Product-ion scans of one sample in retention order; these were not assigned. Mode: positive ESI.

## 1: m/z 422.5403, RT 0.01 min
415.9771   105; 413.9808   77; 393.9695   133; 353.9648   65; 351.9623   63; 311.9461   63
307.9919   68; 276.9854   87; 167.0223   418; 150.0185   95; 149.0114   1000; 131.0021   693
119.0014   87; 112.9901   82

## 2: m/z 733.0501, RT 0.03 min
644.0106   292; 640.9968   45; 623.0334   216; 622.0297   1000; 621.9099   50; 602.0183   113
397.0333   41; 386.0298   93; 377.0167   345; 167.0224   242; 149.0116   407; 131.0027   229
119.0012   41; 115.0373   86

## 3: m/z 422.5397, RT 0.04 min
415.9734   73; 413.9812   63; 393.9636   68; 377.0203   74; 351.9510   72; 331.9570   82
247.9386   55; 245.9375   77; 223.0455   58; 167.0233   520; 149.0120   1000; 131.0011   834
116.9849   93; 112.9914   77; 98.9756   100

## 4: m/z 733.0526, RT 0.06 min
645.0153   45; 644.0104   386; 641.0195   39; 623.0358   120; 622.0289   1000; 602.0177   114
386.0232   86; 377.0194   513; 223.0483   42; 185.0346   46; 167.0219   196; 149.0121   284
131.0017   377

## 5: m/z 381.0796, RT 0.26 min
381.0783   154; 205.0696   52; 204.0569   37; 203.0527   1000; 201.0534   71; 200.0450   153
155.0280   43

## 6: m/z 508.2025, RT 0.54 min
205.0687   32; 167.0893   153; 166.0860   1000; 149.0587   41; 121.0838   68; 120.0803   965

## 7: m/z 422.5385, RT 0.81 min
376.5135   268; 327.4958   284; 317.4935   216; 167.0234   500; 149.0115   1000; 131.0013   579

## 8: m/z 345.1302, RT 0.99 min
345.1315   1000; 328.1254   112; 327.1212   373; 303.1289   51; 302.1262   479; 285.1161   78
284.1136   440; 277.1280   62; 260.1205   87; 259.1199   311; 257.1032   104; 242.0909   85
233.1385   53; 232.1079   90; 207.0176   43; 203.0776   44; 202.0985   57; 195.0722   68
194.0674   119; 189.0065   49; 187.0867   41; 158.0576   44; 151.0602   113; 150.0566   100
149.0100   52; 134.0611   96; 133.0475   38; 132.0449   236

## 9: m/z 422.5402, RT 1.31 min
241.0659   123; 219.0649   157; 167.0242   397; 149.0115   1000; 131.0019   951; 112.9904   291

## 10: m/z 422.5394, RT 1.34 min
393.9727   194; 308.9983   150; 223.0459   256; 167.0223   537; 150.0150   154; 149.0118   917
131.0013   1000; 98.9769   277

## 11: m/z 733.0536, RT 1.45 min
644.0133   414; 623.0409   153; 622.0284   1000; 602.0231   124; 377.0181   369; 167.0228   442
149.0117   511; 131.0007   276; 115.0363   104

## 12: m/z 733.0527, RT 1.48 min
650.0002   62; 645.0129   65; 644.0138   442; 643.9637   89; 623.0331   188; 622.0267   1000
602.0334   86; 386.0226   65; 377.0184   311; 376.4405   67; 367.0680   86; 167.0242   208
149.0115   322; 131.0016   248; 115.0359   84

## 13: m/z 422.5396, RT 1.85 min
393.9760   146; 331.9478   123; 167.0229   460; 149.0112   1000; 134.9967   123; 131.0015   830
112.9913   136

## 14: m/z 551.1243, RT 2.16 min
447.0797   35; 429.0710   142; 411.0593   133; 405.0695   41; 393.0491   39; 273.0255   46
164.0427   113; 163.0390   1000; 145.0281   60; 135.0438   66

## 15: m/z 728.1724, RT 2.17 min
585.1122   47; 429.0670   31; 378.0878   150; 377.0843   1000; 374.0769   79; 355.1016   99
164.0417   57; 163.0389   708

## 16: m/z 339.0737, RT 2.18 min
285.0497   42; 273.0284   276; 267.0374   34; 255.0169   172; 249.0302   47; 237.0258   276
231.0178   89; 229.0383   63; 219.0164   104; 218.9944   38; 215.0190   77; 213.0126   35
203.0216   66; 197.0128   66; 187.0291   38; 185.0109   51; 164.0415   92; 163.0388   1000
161.0118   57; 145.0248   83; 142.9986   48; 135.0437   180; 131.0021   41; 127.0381   39
117.0323   73; 109.0273   45; 107.0497   47; 105.0306   54; 98.9765   48; 97.0283   42
85.0277   40

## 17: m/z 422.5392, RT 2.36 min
415.9734   152; 393.9723   158; 377.0221   172; 369.0833   273; 353.0990   236; 331.9495   134
167.0223   579; 149.0118   1000; 133.0650   762; 131.0015   784; 112.9935   132

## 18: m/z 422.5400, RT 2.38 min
377.0171   146; 331.9571   191; 167.0241   396; 149.0125   924; 133.0666   174; 130.9999   1000
112.9900   158

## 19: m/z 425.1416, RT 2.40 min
425.1426   1000; 393.9732   156; 331.9546   83; 289.9416   85; 167.0228   413; 149.0116   700
131.0021   487

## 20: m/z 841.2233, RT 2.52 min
841.2236   1000; 677.9969   34; 549.1377   72; 548.1378   157; 547.1285   724

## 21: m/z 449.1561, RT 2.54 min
318.1054   77; 317.1021   519; 207.0647   71; 195.0674   33; 177.0548   49; 166.0558   69
165.0548   1000; 153.0552   46; 147.0427   70; 123.0436   182

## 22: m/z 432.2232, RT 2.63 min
432.2221   166; 257.0487   62; 244.1167   68; 219.1061   76; 218.1027   1000; 178.0686   49
161.0419   157; 143.0333   76; 133.0512   43; 123.1161   139; 115.0383   47

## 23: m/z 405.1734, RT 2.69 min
405.1732   1000; 308.1042   21; 307.1038   32; 273.1326   40; 237.0223   23; 151.0378   31
147.0453   27; 139.0377   115; 123.0451   31; 91.0537   26

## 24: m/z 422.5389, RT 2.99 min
415.9764   168; 393.9682   180; 167.0222   350; 149.0128   932; 131.0018   1000; 112.9885   190
109.0968   172

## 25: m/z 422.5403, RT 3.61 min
413.9714   122; 395.9678   135; 393.9702   123; 348.0070   106; 290.9228   125; 202.1099   189
167.0228   533; 149.0118   911; 134.9958   115; 131.0024   1000; 123.1178   111; 112.9901   119
98.9764   118

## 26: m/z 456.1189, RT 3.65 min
373.0582   59; 367.0738   36; 355.0542   43; 350.0638   157; 349.0605   900; 349.0027   54
333.0548   49; 332.0538   183; 331.0499   1000; 313.0389   149; 297.0742   111; 293.1369   40
275.0933   111; 247.0557   122; 243.0176   66; 238.0496   76; 219.0146   33; 203.0552   44
185.0407   37; 169.0493   101; 145.0506   39; 107.0476   308

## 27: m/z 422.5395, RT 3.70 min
393.9724   121; 202.1102   163; 186.9620   109; 169.0213   128; 167.0229   759; 149.0129   870
131.0015   1000; 98.9740   194

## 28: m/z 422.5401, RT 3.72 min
393.9663   131; 331.9557   82; 202.1096   158; 168.0293   100; 167.0229   561; 149.0119   1000
131.0016   756; 112.9913   112; 98.9765   105

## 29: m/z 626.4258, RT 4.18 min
624.0345   261; 623.0322   1000; 622.0294   32; 559.0179   34; 541.0081   106

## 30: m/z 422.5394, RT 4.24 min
331.9448   100; 167.0217   231; 149.0121   1000; 131.0023   477; 116.9873   60; 112.9895   57

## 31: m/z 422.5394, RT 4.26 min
413.9761   98; 393.9684   138; 377.0176   115; 223.0475   74; 202.1083   77; 167.0225   562
149.0116   1000; 134.9968   113; 131.0016   901; 116.9848   106; 112.9901   74; 100.9907   91
98.9738   108

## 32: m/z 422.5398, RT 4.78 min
415.9731   81; 413.9744   164; 393.9696   112; 393.9381   86; 391.9728   83; 351.9637   148
291.9374   93; 223.0476   90; 167.0226   629; 149.0127   1000; 131.0011   803; 119.0005   83
98.9763   102

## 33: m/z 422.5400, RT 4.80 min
393.9730   98; 331.9507   116; 324.2197   122; 240.9944   111; 167.0229   493; 149.0121   1000
134.9950   130; 131.0022   976; 112.9906   189; 98.9755   201; 58.9626   126

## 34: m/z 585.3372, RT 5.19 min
585.3401   307; 559.0240   38; 558.0200   70; 557.9655   36; 371.2132   95; 242.1409   71
217.1266   151; 216.1232   1000; 202.1034   63; 159.0648   101; 123.1176   203

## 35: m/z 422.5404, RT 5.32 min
413.9755   180; 393.9702   143; 351.9559   91; 331.9560   112; 290.0033   108; 167.0238   677
149.0125   1000; 131.0016   764; 100.9910   120; 98.9744   173

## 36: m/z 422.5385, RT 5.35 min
415.9722   80; 351.9648   113; 223.0443   79; 189.0080   93; 167.0213   513; 149.0127   1000
131.0013   509; 112.9907   90

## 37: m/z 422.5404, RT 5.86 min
415.9635   89; 393.9693   106; 377.0081   85; 167.0222   399; 149.0125   1000; 134.9953   87
131.0014   512; 112.9903   225

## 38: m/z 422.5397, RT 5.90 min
393.9720   166; 269.9337   148; 229.0005   159; 167.0219   752; 150.0110   139; 149.0120   915
131.0009   1000; 112.9908   210; 98.9759   145

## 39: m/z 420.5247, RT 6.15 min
167.0206   513; 149.0120   1000; 131.0013   617; 119.0026   157; 112.9896   166

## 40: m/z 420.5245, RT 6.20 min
413.9778   117; 331.9548   121; 223.0562   131; 167.0227   684; 149.0120   1000; 131.0003   741
112.9923   149; 98.9743   112

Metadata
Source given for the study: food metagenome
Acquired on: maXis
Material: food and beverage
Method: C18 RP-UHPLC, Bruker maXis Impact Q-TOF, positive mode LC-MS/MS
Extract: ethanol
Title: Global Foodomics dataset 3500
Accession: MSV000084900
